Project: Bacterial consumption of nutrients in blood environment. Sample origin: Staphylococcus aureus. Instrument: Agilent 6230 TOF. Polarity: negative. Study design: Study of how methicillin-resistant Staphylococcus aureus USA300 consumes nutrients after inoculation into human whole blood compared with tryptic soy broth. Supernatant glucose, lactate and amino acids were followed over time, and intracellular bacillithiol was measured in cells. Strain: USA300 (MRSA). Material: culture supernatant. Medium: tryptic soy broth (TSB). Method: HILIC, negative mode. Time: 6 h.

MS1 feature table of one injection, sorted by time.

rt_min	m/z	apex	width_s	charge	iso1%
17.43	1021.647	7.7e3	9	-	-
17.43	366.918	6.5e3	87	-	-
17.50	237.951	8.5e3	18	-	-
17.53	111.873	8.7e3	8	-	-
17.53	348.928	8.1e3	101	-	-
17.56	280.830	5.7e3	38	-	-
17.60	154.892	8.7e3	9	-	-
17.60	137.008	5.8e3	25	-	-
17.80	90.137	1.1e4	9	-	-
17.85	1021.647	8.2e3	10	-	-
17.85	154.889	8.1e3	9	-	-
17.86	137.007	6.0e3	78	-	-
17.91	154.885	7.6e3	9	-	-
17.91	357.009	7.6e3	8	-	-
17.95	289.946	5.5e3	21	-	-
18.00	264.935	6.9e3	45	-	-
18.05	1021.624	8.0e3	19	-	-
18.05	154.893	6.7e3	5	-	-
18.08	357.009	7.8e3	18	-	-
18.25	90.134	1.1e4	12	-	-
18.28	240.954	8.4e3	39	-	-
18.28	154.888	8.1e3	28	-	-
18.30	172.862	1.1e4	326	-	-
18.31	246.926	7.3e3	184	-	-
18.33	212.843	6.3e3	38	-	-
18.38	91.580	6.1e3	8	-	-
18.40	204.972	5.6e3	13	-	-
18.41	354.011	6.2e3	312	-	-
18.43	222.876	5.8e3	34	-	-
18.45	357.009	7.4e3	17	-	-
18.46	280.830	6.5e3	145	-	-
18.50	90.137	1.1e4	9	-	-
18.55	90.128	1.1e4	9	-	-
18.61	265.854	5.5e3	16	-	-
18.66	298.895	5.8e3	60	-	-
18.70	489.008	5.5e3	17	-	-
18.73	90.137	1.1e4	20	-	-
18.80	289.947	5.6e3	60	-	-
18.86	154.888	6.9e3	9	-	-
18.88	1037.997	7.3e3	90	-	-
